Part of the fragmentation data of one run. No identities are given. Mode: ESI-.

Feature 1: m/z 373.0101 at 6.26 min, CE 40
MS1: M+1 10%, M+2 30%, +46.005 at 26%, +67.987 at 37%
92.994(49) / 140.995(58) / 154.992(56) / 178.992(156) / 181.008(50) / 192.989(66) / 198.999(81) / 204.990(47) / 214.993(50) / 216.989(166) / 218.784(48) / 218.809(158) / 218.987(61) / 224.996(88) / 226.993(64) / 228.989(1000) / 237.110(163) / 240.989(78) / 242.987(58) / 244.984(76) / 247.000(60) / 248.995(849) / 252.989(49) / 256.984(57) / 264.989(302) / 266.985(215) / 269.003(499) / 276.990(50) / 285.000(116) / 289.010(250) / 292.982(252) / 304.983(65) / 312.989(296) / 324.992(49) / 332.999(267) / 352.988(278)

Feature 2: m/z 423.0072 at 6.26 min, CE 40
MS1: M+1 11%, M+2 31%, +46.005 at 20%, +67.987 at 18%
92.995(63) / 96.959(63) / 116.927(53) / 116.995(72) / 152.996(57) / 190.992(58) / 204.990(47) / 210.999(76) / 216.990(48) / 222.149(98) / 226.992(49) / 228.989(142) / 240.989(72) / 248.996(101) / 250.992(56) / 254.221(83) / 255.233(71) / 256.982(52) / 264.991(54) / 266.987(70) / 274.994(91) / 276.990(63) / 278.986(1000) / 290.986(69) / 298.992(647) / 302.988(81) / 314.985(161) / 318.999(397) / 322.997(93) / 334.992(59) / 339.005(160) / 342.978(171) / 362.985(196) / 382.995(181) / 402.992(201) / 423.002(402)

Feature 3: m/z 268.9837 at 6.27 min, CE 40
68.994(121) / 92.994(51) / 104.995(40) / 108.990(39) / 116.995(132) / 118.991(81) / 132.989(66) / 140.995(43) / 152.996(62) / 154.992(199) / 161.002(34) / 164.996(31) / 172.885(77) / 173.002(40) / 178.992(131) / 180.990(42) / 182.987(108) / 188.996(91) / 192.989(33) / 198.998(46) / 200.880(103) / 200.996(98) / 202.992(49) / 204.989(134) / 209.002(116) / 220.984(191) / 221.004(36) / 228.989(976) / 240.989(187) / 248.998(735) / 268.985(1000)

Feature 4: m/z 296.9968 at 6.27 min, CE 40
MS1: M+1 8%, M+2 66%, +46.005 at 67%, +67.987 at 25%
68.994(204) / 92.995(58) / 94.994(64) / 104.994(35) / 108.989(35) / 112.984(179) / 116.994(79) / 132.989(120) / 140.995(130) / 152.996(62) / 161.001(41) / 173.001(38) / 178.992(71) / 180.990(33) / 181.007(28) / 182.987(38) / 188.997(86) / 190.992(168) / 193.007(44) / 200.996(30) / 206.986(37) / 209.002(88) / 211.000(31) / 216.990(78) / 219.910(85) / 220.983(36) / 226.992(72) / 228.988(511) / 232.983(30) / 236.995(101) / 240.989(53) / 248.999(179) / 256.982(775) / 268.983(68) / 276.989(671) / 296.996(1000)

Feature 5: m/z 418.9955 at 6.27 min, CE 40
116.995(145) / 154.992(159) / 166.993(119) / 178.992(224) / 204.989(131) / 214.992(531) / 216.989(346) / 219.764(344) / 226.993(140) / 228.989(527) / 234.999(822) / 244.984(162) / 246.999(118) / 248.996(214) / 250.994(157) / 252.991(196) / 255.006(1000) / 264.991(243) / 266.985(701) / 270.923(212) / 275.013(687) / 290.984(299) / 294.981(613) / 295.018(491) / 298.995(234) / 302.989(173) / 310.994(168) / 314.986(653) / 315.021(120) / 318.984(234) / 334.992(289) / 338.993(323) / 351.218(137) / 358.982(315) / 378.982(343) / 398.995(348)

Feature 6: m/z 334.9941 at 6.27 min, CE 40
68.995(92) / 92.994(84) / 108.990(69) / 115.920(236) / 116.995(186) / 130.943(223) / 140.995(113) / 154.991(77) / 170.986(84) / 178.992(216) / 182.987(73) / 186.998(102) / 188.996(77) / 190.992(293) / 198.998(108) / 202.993(121) / 204.988(119) / 206.987(83) / 207.005(101) / 210.999(278) / 216.989(204) / 218.987(121) / 226.992(259) / 228.989(611) / 231.008(175) / 240.988(76) / 244.983(172) / 247.002(164) / 248.996(89) / 254.987(132) / 264.989(122) / 266.985(680) / 274.993(422) / 294.977(821) / 314.984(986) / 334.994(1000)

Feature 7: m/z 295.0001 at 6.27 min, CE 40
68.994(100) / 92.994(111) / 96.959(51) / 116.994(45) / 128.995(98) / 130.982(117) / 140.995(175) / 149.023(49) / 158.977(211) / 178.992(290) / 188.996(50) / 190.991(89) / 198.998(61) / 204.989(83) / 206.987(296) / 207.007(51) / 207.081(47) / 209.003(50) / 210.999(84) / 214.992(265) / 216.989(121) / 224.977(105) / 226.992(285) / 228.989(290) / 230.985(113) / 234.979(125) / 235.003(261) / 237.110(75) / 244.983(103) / 246.999(76) / 251.983(73) / 254.984(1000) / 266.986(327) / 274.990(665) / 277.142(76) / 279.975(80)

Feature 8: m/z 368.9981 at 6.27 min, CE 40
68.995(97) / 92.995(110) / 116.995(101) / 154.992(94) / 164.926(171) / 170.986(110) / 176.996(104) / 178.992(379) / 185.001(189) / 192.989(100) / 194.986(115) / 198.999(128) / 202.992(122) / 205.008(256) / 214.992(99) / 216.989(644) / 221.003(113) / 225.014(158) / 236.995(104) / 240.988(386) / 244.984(637) / 245.021(110) / 248.997(113) / 252.988(309) / 264.990(713) / 268.985(237) / 278.985(118) / 280.980(285) / 284.996(363) / 288.986(414) / 300.988(197) / 305.001(164) / 308.989(249) / 328.980(827) / 348.987(562) / 368.995(1000)

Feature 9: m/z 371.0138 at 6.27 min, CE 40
68.995(264) / 92.994(273) / 116.995(278) / 128.995(230) / 140.995(225) / 143.107(327) / 146.986(174) / 152.995(235) / 155.011(243) / 170.986(209) / 176.995(202) / 178.992(466) / 197.003(210) / 198.998(188) / 206.987(191) / 214.991(292) / 216.989(694) / 220.198(220) / 226.992(322) / 228.989(205) / 232.983(152) / 240.990(199) / 242.984(308) / 244.984(275) / 246.999(401) / 254.987(180) / 262.993(371) / 264.988(321) / 266.983(818) / 286.990(380) / 290.984(1000) / 302.984(539) / 310.993(565) / 322.994(202) / 330.991(662) / 350.991(683)

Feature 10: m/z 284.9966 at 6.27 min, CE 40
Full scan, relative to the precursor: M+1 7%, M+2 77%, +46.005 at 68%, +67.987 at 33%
68.994(66) / 92.994(83) / 94.994(32) / 115.920(52) / 116.994(93) / 120.989(127) / 128.994(102) / 136.985(48) / 140.083(68) / 140.995(42) / 146.987(74) / 154.992(68) / 161.001(39) / 166.992(68) / 168.991(49) / 176.996(98) / 178.992(427) / 180.990(37) / 181.007(44) / 188.997(31) / 194.987(97) / 197.002(84) / 197.154(36) / 198.998(47) / 201.015(38) / 204.990(46) / 214.992(63) / 216.989(761) / 224.996(124) / 228.988(31) / 236.997(64) / 244.983(784) / 256.984(114) / 264.989(1000) / 268.943(49) / 284.996(762)

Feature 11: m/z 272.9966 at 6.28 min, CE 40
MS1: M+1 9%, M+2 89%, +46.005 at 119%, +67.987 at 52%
68.994(40) / 92.994(72) / 108.989(31) / 115.075(32) / 116.995(261) / 128.995(41) / 140.995(68) / 142.991(43) / 154.991(79) / 161.096(33) / 164.995(63) / 166.992(221) / 169.006(67) / 176.995(53) / 178.992(96) / 182.986(47) / 183.138(43) / 185.001(137) / 186.997(42) / 192.990(41) / 202.993(75) / 204.989(319) / 205.008(81) / 206.986(64) / 212.996(138) / 216.989(90) / 218.863(109) / 222.999(69) / 224.996(77) / 229.010(35) / 232.984(677) / 233.004(144) / 244.982(103) / 252.988(839) / 255.161(32) / 272.996(1000)

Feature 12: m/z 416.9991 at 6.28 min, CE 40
68.995(146) / 92.994(147) / 116.995(182) / 128.995(174) / 135.044(634) / 164.996(117) / 170.987(168) / 178.992(257) / 202.994(122) / 214.993(131) / 216.989(342) / 220.233(314) / 228.989(410) / 240.988(408) / 244.982(148) / 248.996(277) / 252.987(623) / 264.991(232) / 266.987(178) / 268.982(153) / 272.996(716) / 276.991(119) / 288.987(426) / 290.985(566) / 293.004(479) / 306.981(133) / 308.994(118) / 313.006(286) / 316.987(283) / 328.987(211) / 336.991(428) / 349.203(219) / 356.986(525) / 376.985(480) / 397.000(461) / 417.004(1000)

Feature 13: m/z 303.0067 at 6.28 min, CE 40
68.995(69) / 78.958(120) / 92.994(167) / 116.995(114) / 128.995(71) / 130.925(82) / 132.940(85) / 154.991(145) / 164.931(99) / 166.992(233) / 170.987(78) / 178.992(222) / 183.913(64) / 192.990(76) / 194.987(121) / 195.006(60) / 198.999(127) / 202.992(124) / 204.990(61) / 206.987(60) / 214.992(299) / 216.989(855) / 219.006(106) / 219.060(120) / 222.981(74) / 223.001(194) / 232.984(59) / 235.000(211) / 236.996(65) / 242.983(252) / 243.009(85) / 252.990(81) / 254.984(334) / 262.991(418) / 282.983(1000) / 284.974(78)

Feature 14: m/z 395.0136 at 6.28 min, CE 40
68.995(164) / 102.947(406) / 146.937(333) / 178.992(225) / 190.926(420) / 190.992(226) / 202.992(451) / 214.993(166) / 218.925(458) / 218.986(246) / 222.999(340) / 226.992(226) / 227.201(782) / 228.989(178) / 230.986(323) / 238.993(272) / 240.988(567) / 246.999(249) / 250.993(467) / 258.999(163) / 264.988(161) / 266.988(276) / 268.982(423) / 271.000(540) / 274.993(230) / 278.987(231) / 286.994(244) / 288.991(187) / 290.986(219) / 306.976(362) / 308.997(194) / 314.984(1000) / 326.985(356) / 334.990(629) / 354.986(695) / 374.995(765)

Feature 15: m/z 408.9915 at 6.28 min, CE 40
68.994(170) / 78.958(173) / 128.996(106) / 143.107(438) / 144.110(129) / 197.001(115) / 214.992(178) / 216.989(231) / 217.008(146) / 218.917(154) / 224.821(122) / 224.996(157) / 228.988(116) / 236.995(138) / 240.989(170) / 245.003(141) / 252.986(293) / 254.985(124) / 256.981(107) / 264.989(170) / 278.987(126) / 280.979(287) / 288.987(114) / 290.986(151) / 300.988(304) / 302.987(229) / 304.982(1000) / 308.982(171) / 324.989(445) / 328.980(279) / 340.153(178) / 340.987(197) / 341.156(187) / 348.991(335) / 368.988(395) / 388.997(370)

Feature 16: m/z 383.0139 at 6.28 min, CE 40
68.994(129) / 92.994(135) / 116.995(139) / 140.995(147) / 154.991(133) / 178.992(234) / 188.997(127) / 190.992(391) / 210.999(248) / 216.988(191) / 218.893(390) / 218.986(353) / 226.992(190) / 228.989(381) / 231.005(170) / 238.993(648) / 246.999(216) / 252.989(201) / 254.987(171) / 256.984(447) / 259.000(499) / 262.993(149) / 266.985(381) / 274.993(252) / 276.990(175) / 278.985(267) / 279.009(251) / 282.998(175) / 294.983(217) / 299.012(170) / 302.984(1000) / 314.983(409) / 322.991(690) / 334.994(162) / 342.981(648) / 362.994(724)

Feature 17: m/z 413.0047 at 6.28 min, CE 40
92.995(210) / 112.985(165) / 166.992(164) / 178.992(171) / 190.992(248) / 200.997(197) / 202.993(219) / 205.009(222) / 209.003(184) / 216.990(263) / 218.988(284) / 221.003(214) / 228.989(316) / 229.010(244) / 238.992(194) / 240.989(1000) / 248.996(163) / 256.985(297) / 260.996(165) / 264.988(568) / 266.988(276) / 268.985(625) / 276.989(222) / 278.987(375) / 288.988(645) / 292.981(389) / 304.986(355) / 306.982(324) / 308.995(485) / 312.988(385) / 324.995(351) / 329.001(321) / 332.995(379) / 352.989(760) / 372.994(533) / 392.990(696)

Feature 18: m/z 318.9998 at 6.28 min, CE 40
68.995(55) / 92.995(111) / 112.985(65) / 116.995(213) / 128.995(51) / 152.996(48) / 154.992(64) / 166.992(111) / 170.986(69) / 182.987(100) / 186.999(53) / 190.992(156) / 194.988(75) / 202.992(159) / 204.989(157) / 211.000(97) / 214.993(135) / 218.986(134) / 219.798(107) / 222.999(85) / 228.988(94) / 230.984(109) / 231.006(45) / 232.984(187) / 238.993(279) / 248.996(60) / 250.992(167) / 252.990(52) / 254.983(80) / 259.002(213) / 266.986(53) / 270.980(46) / 278.984(1000) / 290.985(133) / 298.992(736) / 319.000(646)

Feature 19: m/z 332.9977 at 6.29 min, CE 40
78.958(105) / 116.995(166) / 128.995(132) / 132.990(99) / 140.994(192) / 161.001(98) / 164.996(99) / 166.991(108) / 176.996(112) / 178.992(412) / 186.998(98) / 188.996(171) / 194.987(123) / 197.003(123) / 198.998(94) / 206.986(240) / 209.003(152) / 214.993(111) / 216.989(516) / 218.978(183) / 219.005(129) / 224.997(157) / 226.993(218) / 228.987(299) / 229.010(131) / 244.981(396) / 246.999(139) / 248.993(196) / 252.988(590) / 264.989(696) / 266.985(347) / 273.001(605) / 284.996(147) / 292.987(547) / 312.995(649) / 332.997(1000)

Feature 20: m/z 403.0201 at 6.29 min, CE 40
92.994(309) / 100.932(148) / 115.920(281) / 116.995(289) / 130.943(488) / 152.996(159) / 178.992(222) / 190.992(259) / 198.931(148) / 206.988(173) / 210.998(269) / 214.993(146) / 218.987(225) / 219.826(422) / 228.988(372) / 231.006(145) / 238.994(399) / 240.988(204) / 246.999(148) / 252.989(169) / 254.987(212) / 256.985(249) / 259.001(329) / 266.985(296) / 274.993(377) / 276.990(184) / 278.983(1000) / 298.990(620) / 302.984(638) / 314.984(507) / 318.997(220) / 322.994(503) / 334.986(162) / 342.987(646) / 362.986(499) / 382.994(496)

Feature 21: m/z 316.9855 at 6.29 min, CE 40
112.984(1000) / 116.994(50) / 132.989(48) / 152.996(62) / 180.972(93) / 190.992(59) / 228.989(138) / 232.984(34) / 240.988(32) / 249.000(34) / 256.982(189) / 266.987(85) / 268.982(55) / 276.989(175) / 288.989(32) / 296.997(164) / 316.987(363)

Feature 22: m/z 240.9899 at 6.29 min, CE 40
62.987(31) / 92.994(50) / 104.952(93) / 104.994(47) / 108.989(17) / 110.974(39) / 116.994(19) / 132.989(19) / 137.000(28) / 140.995(17) / 142.991(39) / 150.914(20) / 152.995(63) / 154.992(421) / 157.006(36) / 164.995(17) / 170.986(23) / 172.985(23) / 173.000(92) / 173.017(26) / 173.116(31) / 177.013(33) / 180.988(55) / 181.006(26) / 184.912(16) / 190.991(40) / 192.988(145) / 193.007(35) / 198.065(52) / 200.997(164) / 201.016(27) / 212.995(22) / 213.147(20) / 220.982(456) / 221.003(171) / 240.988(1000)

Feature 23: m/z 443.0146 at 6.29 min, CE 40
68.994(413) / 102.956(1000) / 112.985(504) / 116.995(295) / 164.995(427) / 191.011(395) / 202.992(509) / 214.992(303) / 218.986(338) / 222.999(323) / 224.832(291) / 226.992(308) / 230.985(349) / 234.998(322) / 238.992(500) / 240.989(720) / 250.994(474) / 255.008(396) / 256.982(301) / 268.986(642) / 274.993(483) / 276.990(358) / 286.994(356) / 290.987(426) / 295.000(294) / 298.998(466) / 314.989(940) / 318.978(445) / 322.996(398) / 338.993(417) / 342.987(695) / 354.983(398) / 362.993(700) / 382.994(885) / 402.995(864) / 423.006(909)

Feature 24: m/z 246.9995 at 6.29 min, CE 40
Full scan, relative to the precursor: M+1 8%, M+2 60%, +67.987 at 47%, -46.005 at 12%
68.995(19) / 78.958(21) / 99.925(18) / 108.990(15) / 110.975(21) / 116.927(72) / 116.994(15) / 118.992(21) / 128.995(49) / 130.991(209) / 132.990(16) / 140.994(111) / 150.953(14) / 151.075(75) / 156.990(20) / 159.005(17) / 161.001(18) / 176.996(33) / 178.992(423) / 179.071(235) / 180.988(71) / 187.001(15) / 190.992(20) / 198.998(252) / 200.881(26) / 206.987(309) / 218.987(16) / 226.993(373) / 247.001(1000)

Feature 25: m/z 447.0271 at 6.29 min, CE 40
92.995(116) / 94.994(107) / 140.995(102) / 146.960(482) / 174.955(1000) / 214.991(373) / 220.968(303) / 228.990(153) / 234.998(304) / 240.989(124) / 242.943(307) / 242.988(220) / 244.985(98) / 252.990(208) / 255.006(198) / 256.984(111) / 262.993(406) / 266.988(158) / 278.988(168) / 283.000(538) / 290.987(255) / 298.990(279) / 300.992(104) / 302.982(134) / 303.007(233) / 318.984(191) / 323.010(247) / 326.985(120) / 338.987(101) / 340.985(131) / 343.017(188) / 346.993(182) / 366.986(96) / 386.990(177) / 406.996(240) / 426.999(216)

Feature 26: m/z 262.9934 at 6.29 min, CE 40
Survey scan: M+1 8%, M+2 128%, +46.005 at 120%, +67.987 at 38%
92.928(44) / 92.995(66) / 116.995(61) / 128.995(101) / 132.990(43) / 154.992(35) / 156.989(62) / 166.992(151) / 176.996(42) / 178.992(118) / 186.998(36) / 194.987(309) / 198.998(42) / 202.992(298) / 203.012(40) / 214.992(149) / 218.951(89) / 222.981(151) / 222.999(373) / 242.984(1000)

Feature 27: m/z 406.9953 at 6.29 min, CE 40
68.995(157) / 78.958(155) / 92.995(248) / 112.984(132) / 116.995(135) / 143.106(312) / 152.995(196) / 166.992(132) / 170.987(162) / 178.993(116) / 190.993(122) / 202.992(131) / 214.993(155) / 216.989(188) / 234.999(127) / 238.992(121) / 240.990(160) / 250.994(172) / 252.989(172) / 259.000(157) / 262.993(110) / 266.986(108) / 268.984(115) / 270.999(109) / 276.991(139) / 290.984(297) / 298.995(142) / 300.990(111) / 302.986(153) / 318.977(260) / 326.982(357) / 340.153(161) / 346.989(384) / 366.982(491) / 386.992(443) / 406.993(1000)

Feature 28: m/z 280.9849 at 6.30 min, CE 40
92.995(35) / 96.959(154) / 116.995(211) / 128.995(71) / 130.992(32) / 132.990(34) / 144.989(91) / 154.992(47) / 164.995(95) / 166.992(148) / 170.987(43) / 173.001(48) / 176.996(32) / 180.989(80) / 182.987(45) / 185.002(39) / 190.992(112) / 192.990(46) / 194.987(125) / 200.996(82) / 204.989(196) / 210.999(35) / 212.996(70) / 214.992(53) / 216.989(93) / 219.061(53) / 220.984(37) / 221.004(114) / 232.983(244) / 233.002(31) / 237.092(49) / 240.988(1000) / 252.987(63) / 260.977(184) / 260.997(436) / 280.985(568)

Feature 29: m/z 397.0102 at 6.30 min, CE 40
90.932(608) / 116.995(198) / 146.922(384) / 164.996(194) / 178.992(211) / 185.002(192) / 192.929(516) / 202.992(401) / 205.008(198) / 206.988(198) / 212.997(219) / 216.989(242) / 228.989(203) / 230.987(176) / 233.004(493) / 238.992(188) / 240.988(799) / 248.996(393) / 252.990(432) / 253.011(298) / 266.987(264) / 268.983(788) / 271.000(177) / 272.993(254) / 273.020(243) / 276.988(405) / 280.985(189) / 288.987(675) / 290.984(685) / 296.983(349) / 308.995(368) / 316.988(761) / 328.979(378) / 336.988(889) / 356.987(1000) / 376.993(885)

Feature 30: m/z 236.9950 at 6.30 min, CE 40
92.994(234) / 128.995(31) / 140.995(49) / 141.091(31) / 142.992(90) / 152.995(40) / 166.992(55) / 169.122(862) / 170.987(158) / 176.995(96) / 180.989(44) / 181.084(31) / 188.997(86) / 189.089(68) / 192.989(30) / 197.002(122) / 205.084(36) / 208.983(104) / 209.115(298) / 216.989(1000) / 221.079(35) / 223.095(110) / 236.996(758)

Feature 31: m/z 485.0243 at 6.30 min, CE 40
68.995(381) / 78.958(359) / 92.994(370) / 96.959(655) / 128.995(243) / 146.986(271) / 154.992(269) / 173.002(254) / 178.992(403) / 202.993(368) / 204.990(244) / 221.211(516) / 221.237(662) / 226.993(297) / 232.982(268) / 240.990(325) / 247.000(241) / 252.991(950) / 264.988(314) / 266.986(312) / 272.997(780) / 280.983(452) / 288.988(315) / 290.987(696) / 300.991(888) / 308.995(374) / 310.992(269) / 320.997(500) / 328.991(251) / 336.989(280) / 340.986(1000) / 376.988(260) / 404.989(284) / 424.989(403) / 445.000(449) / 465.002(508)

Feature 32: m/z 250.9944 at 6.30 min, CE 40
79.956(216) / 92.994(113) / 108.990(63) / 112.984(72) / 114.989(61) / 116.927(128) / 116.995(510) / 135.004(63) / 140.995(363) / 144.990(58) / 154.992(170) / 162.999(65) / 164.995(157) / 165.091(82) / 166.992(147) / 171.005(95) / 179.107(407) / 181.008(61) / 182.987(527) / 183.005(144) / 183.102(86) / 186.999(148) / 190.992(863) / 191.011(133) / 200.996(74) / 202.992(702) / 203.012(109) / 207.102(236) / 210.981(478) / 210.999(1000) / 218.177(98) / 218.202(411) / 223.000(239) / 223.097(394) / 230.987(814) / 231.006(938)

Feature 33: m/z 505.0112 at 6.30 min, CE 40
68.995(146) / 78.958(179) / 94.994(174) / 104.917(118) / 108.989(161) / 115.919(156) / 116.995(135) / 123.934(118) / 125.167(118) / 218.174(425) / 218.213(227) / 224.824(268) / 240.989(251) / 257.003(149) / 260.995(215) / 264.989(274) / 266.988(191) / 268.982(219) / 269.106(150) / 272.995(287) / 282.999(176) / 290.987(288) / 310.995(134) / 312.992(178) / 320.998(195) / 340.981(1000) / 356.982(150) / 360.993(533) / 380.996(418) / 401.004(214) / 404.996(184) / 421.013(154) / 424.988(266) / 444.998(216) / 485.003(211) / 505.008(710)

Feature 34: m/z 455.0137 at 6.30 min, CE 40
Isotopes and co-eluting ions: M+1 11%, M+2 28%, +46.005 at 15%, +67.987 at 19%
86.985(51) / 92.995(55) / 112.985(64) / 140.995(59) / 164.995(42) / 202.993(47) / 216.990(71) / 218.986(43) / 219.153(261) / 222.999(65) / 234.999(48) / 240.989(268) / 242.985(44) / 252.989(51) / 258.999(51) / 260.994(52) / 268.985(66) / 276.989(48) / 278.987(63) / 286.996(49) / 290.986(1000) / 291.021(59) / 298.993(51) / 306.983(49) / 310.993(514) / 311.029(44) / 326.989(120) / 328.986(65) / 330.999(476) / 351.005(205) / 354.985(95) / 371.014(51) / 374.990(125) / 394.998(123) / 414.995(122) / 435.008(184)

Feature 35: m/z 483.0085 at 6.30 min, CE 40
78.958(259) / 86.985(104) / 108.989(120) / 152.996(130) / 178.992(109) / 202.992(191) / 214.993(115) / 216.989(129) / 222.999(116) / 238.992(304) / 240.989(299) / 248.996(129) / 250.992(118) / 252.989(349) / 258.999(310) / 268.986(272) / 272.994(165) / 279.008(485) / 285.207(687) / 290.986(1000) / 291.018(119) / 295.000(103) / 299.013(390) / 302.988(124) / 310.993(147) / 318.981(559) / 319.019(310) / 326.988(138) / 338.985(423) / 339.026(249) / 358.992(396) / 379.000(311) / 418.961(111) / 422.997(126) / 443.001(189) / 463.000(143)

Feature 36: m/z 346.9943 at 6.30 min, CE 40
68.994(153) / 92.995(85) / 112.985(124) / 116.995(85) / 130.991(151) / 140.995(53) / 142.992(47) / 162.999(46) / 178.993(73) / 182.987(53) / 190.992(155) / 194.988(102) / 202.992(108) / 214.993(51) / 218.901(112) / 218.929(91) / 218.987(107) / 223.000(112) / 226.994(66) / 228.989(74) / 238.992(177) / 240.988(387) / 243.006(83) / 247.003(110) / 256.985(74) / 259.000(90) / 260.996(51) / 266.984(196) / 276.991(64) / 278.985(370) / 279.067(66) / 286.991(199) / 298.993(77) / 306.977(700) / 326.983(529) / 346.991(1000)

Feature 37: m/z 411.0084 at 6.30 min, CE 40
68.995(265) / 108.990(191) / 112.984(195) / 116.995(262) / 138.910(332) / 190.992(296) / 206.898(837) / 206.986(237) / 207.006(200) / 214.993(370) / 216.989(362) / 218.987(301) / 222.999(265) / 226.993(404) / 238.994(309) / 240.988(230) / 246.999(347) / 252.989(217) / 256.984(315) / 264.989(604) / 266.985(245) / 274.886(462) / 274.994(199) / 276.990(229) / 278.985(238) / 290.989(312) / 302.985(969) / 306.981(361) / 310.994(211) / 322.995(304) / 326.985(216) / 330.977(978) / 342.983(297) / 350.985(842) / 370.990(771) / 390.996(1000)

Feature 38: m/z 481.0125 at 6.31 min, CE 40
78.958(253) / 116.995(227) / 152.996(187) / 164.995(144) / 178.992(158) / 190.993(170) / 218.213(1000) / 218.238(217) / 222.999(147) / 229.009(198) / 240.989(388) / 244.984(222) / 247.001(148) / 250.993(154) / 252.989(446) / 253.217(317) / 264.989(196) / 268.983(246) / 272.996(263) / 276.987(643) / 283.192(205) / 288.992(266) / 290.988(406) / 296.995(476) / 308.998(238) / 314.985(145) / 316.997(339) / 336.999(396) / 356.982(157) / 360.991(240) / 380.992(226) / 400.988(242) / 420.993(198) / 440.997(220) / 461.012(403) / 481.008(684)

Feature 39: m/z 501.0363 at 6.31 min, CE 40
68.995(99) / 202.993(117) / 214.994(111) / 216.989(109) / 222.999(98) / 226.992(113) / 228.989(115) / 240.989(254) / 246.998(145) / 252.989(143) / 264.989(127) / 276.989(860) / 278.986(119) / 280.989(98) / 288.988(115) / 290.984(479) / 296.996(1000) / 304.988(122) / 308.999(97) / 310.992(114) / 317.003(596) / 326.988(179) / 328.984(264) / 337.008(533) / 340.986(105) / 356.976(237) / 357.015(298) / 372.995(145) / 376.981(135) / 377.026(162) / 380.994(125) / 396.987(195) / 400.990(158) / 420.986(124) / 461.011(107) / 480.993(186)

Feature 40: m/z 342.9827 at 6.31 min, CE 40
68.995(509) / 92.995(188) / 112.985(468) / 116.995(91) / 128.995(86) / 138.910(144) / 140.995(117) / 144.991(81) / 146.987(86) / 154.992(81) / 156.920(94) / 178.992(134) / 190.992(128) / 206.897(507) / 206.987(116) / 214.992(299) / 216.989(285) / 218.114(391) / 226.993(147) / 228.989(202) / 235.001(250) / 238.993(123) / 242.986(215) / 252.988(193) / 254.987(155) / 255.011(87) / 256.984(390) / 262.992(370) / 266.986(172) / 274.886(167) / 274.996(116) / 282.982(137) / 283.006(367) / 294.983(110) / 302.983(1000) / 322.992(744)

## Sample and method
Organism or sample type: Edwardsiella tarda
Instrument: Agilent 6470A
Time: 5 h
Material: Bacterial cells
Strain: ATCC 15947
Treatment: exogenous L-arginine
Medium: M9 minimal medium
Sample: sample source: Wild-type
Study: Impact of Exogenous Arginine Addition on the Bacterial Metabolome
